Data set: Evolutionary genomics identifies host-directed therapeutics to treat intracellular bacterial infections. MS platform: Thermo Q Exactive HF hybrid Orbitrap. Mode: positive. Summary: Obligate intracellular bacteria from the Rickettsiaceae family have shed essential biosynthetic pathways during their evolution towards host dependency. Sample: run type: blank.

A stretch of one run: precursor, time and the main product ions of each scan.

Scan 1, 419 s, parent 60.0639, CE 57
60.0639:999 52.1099:54

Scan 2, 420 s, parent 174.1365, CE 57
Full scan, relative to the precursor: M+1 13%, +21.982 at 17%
128.1310:999 127.1250:182 108.0854:130 109.0919:122 174.1373:33 100.0872:29

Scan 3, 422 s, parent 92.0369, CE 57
52.0211:999 50.8668:945 68.1384:917 54.6748:851

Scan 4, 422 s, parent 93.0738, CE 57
82.8955:999 74.0911:884 83.9707:723 90.0091:654 71.9770:636 88.9270:599

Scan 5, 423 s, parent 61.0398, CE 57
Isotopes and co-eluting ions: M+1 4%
61.0398:999 59.3533:39

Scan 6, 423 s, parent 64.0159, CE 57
57.3104:999 53.9232:936

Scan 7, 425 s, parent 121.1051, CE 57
121.1051:999 62.0919:320 61.0841:318 60.0777:49 72.1032:48

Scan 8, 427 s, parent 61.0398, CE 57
61.0398:999

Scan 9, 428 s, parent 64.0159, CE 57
60.1599:999

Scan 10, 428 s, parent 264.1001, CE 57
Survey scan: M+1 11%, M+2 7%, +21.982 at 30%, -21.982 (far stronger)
264.1007:999 247.0737:906 191.0842:305 249.1367:276 71.8939:259 238.7830:244 140.0240:235 150.0079:225

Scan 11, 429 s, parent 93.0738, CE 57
86.9346:999 72.2729:752 50.7853:736

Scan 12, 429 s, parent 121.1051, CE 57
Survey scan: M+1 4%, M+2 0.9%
121.1051:999 61.0841:406 62.0919:275 60.0779:69 58.0655:6 83.9812:5

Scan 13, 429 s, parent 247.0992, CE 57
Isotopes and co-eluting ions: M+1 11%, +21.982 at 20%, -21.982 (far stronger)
247.0993:999 229.0881:98 222.1265:85 202.0788:83

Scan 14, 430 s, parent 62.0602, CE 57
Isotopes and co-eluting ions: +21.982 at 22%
62.0601:999 60.2675:307 52.3279:285 56.6400:280 52.7648:263 53.3370:259 54.7591:259 52.7570:256 58.7500:252 57.6125:245 58.5278:242 51.8437:238 57.7617:227 52.7730:227 54.0200:216

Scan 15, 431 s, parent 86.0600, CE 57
86.0601:999 69.0700:262

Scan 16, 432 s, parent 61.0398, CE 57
61.0398:999 59.2527:45 56.3753:45

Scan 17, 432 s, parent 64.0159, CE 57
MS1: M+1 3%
59.6431:999

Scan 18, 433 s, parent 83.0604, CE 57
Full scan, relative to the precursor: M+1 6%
83.0604:999 50.9177:48

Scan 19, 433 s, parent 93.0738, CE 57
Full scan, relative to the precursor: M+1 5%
63.4598:999 66.9794:944 85.5300:887 80.2963:881 63.7455:850 83.4040:817 90.9912:761

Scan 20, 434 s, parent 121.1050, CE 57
121.1050:999 61.0841:343 62.0920:273 75.0967:98 79.8726:79 89.0894:78

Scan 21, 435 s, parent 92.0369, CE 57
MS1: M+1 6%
52.0183:999 77.0987:984 65.0383:973 64.9766:944 53.0283:922 58.9093:893 76.0576:883 61.0006:878 80.8829:874 64.0535:841 51.0452:821

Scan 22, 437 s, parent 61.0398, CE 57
61.0398:999 53.5409:46

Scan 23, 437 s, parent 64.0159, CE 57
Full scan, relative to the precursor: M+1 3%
55.7270:999

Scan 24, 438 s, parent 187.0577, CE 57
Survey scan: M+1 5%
187.0577:999 88.0216:207 118.9672:157 174.1256:122 137.0833:97

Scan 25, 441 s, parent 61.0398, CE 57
61.0398:999 54.6193:51

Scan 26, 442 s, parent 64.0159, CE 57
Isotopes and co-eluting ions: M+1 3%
54.6429:999 50.0486:883 50.8500:839 57.9195:814 57.4761:802 56.3536:778 61.3531:777 60.5344:768 52.2025:762 50.3563:761 54.0664:751 60.3357:749 60.0105:743 52.9121:739 55.8131:739 53.9525:738 51.3098:726 57.1714:706 52.6650:700 50.0575:695

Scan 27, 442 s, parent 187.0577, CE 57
187.0577:999 88.0215:442 149.5189:190 52.7242:185 98.5970:176 153.4745:168 179.6829:164 140.3110:162 128.3996:154 61.1692:150

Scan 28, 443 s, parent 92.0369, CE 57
78.2173:999 61.2202:949

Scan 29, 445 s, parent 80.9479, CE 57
80.9478:999 63.5032:701 64.6739:617 75.4508:594

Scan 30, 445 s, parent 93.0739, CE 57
71.1897:999 84.8788:970 81.6809:922 77.2821:921

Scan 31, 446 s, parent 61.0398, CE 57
61.0398:999 59.4336:42 57.5348:41

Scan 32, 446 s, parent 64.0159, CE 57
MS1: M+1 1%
54.8148:999

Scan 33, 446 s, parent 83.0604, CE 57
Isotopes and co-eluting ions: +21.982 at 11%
83.0603:999 56.4949:55 75.0105:52 60.3896:51 70.8077:50

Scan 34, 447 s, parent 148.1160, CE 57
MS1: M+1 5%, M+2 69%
102.1105:999 148.1149:361 85.7633:139 82.7120:129 109.9614:105 50.6132:103 84.1370:102

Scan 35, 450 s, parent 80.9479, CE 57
80.9479:999 60.5426:941 59.8092:868 54.7916:862

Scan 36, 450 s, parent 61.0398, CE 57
61.0398:999 56.3038:52 54.3138:50 57.9160:49 58.6352:48 54.2888:47 51.3908:45 50.7505:45 56.2882:44 56.0787:41 55.0122:41 53.6377:41 53.2300:41 57.1241:41 57.6874:40

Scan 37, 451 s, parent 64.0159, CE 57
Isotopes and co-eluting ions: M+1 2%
53.4021:999 52.3930:819

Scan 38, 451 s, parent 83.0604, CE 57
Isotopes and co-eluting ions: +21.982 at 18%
83.0605:999 56.0498:93

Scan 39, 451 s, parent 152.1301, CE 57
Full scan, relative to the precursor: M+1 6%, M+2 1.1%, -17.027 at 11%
152.1302:999 93.0818:526 92.0978:390 60.0558:124 110.1083:116 134.1194:93 91.0915:84 117.0931:45 73.0586:33 74.0648:31 92.0753:26 116.0868:24 135.1036:22 58.0654:14 72.0526:11 89.0982:10 56.9685:9

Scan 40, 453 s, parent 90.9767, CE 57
65.0388:999 85.0540:381 54.0278:378
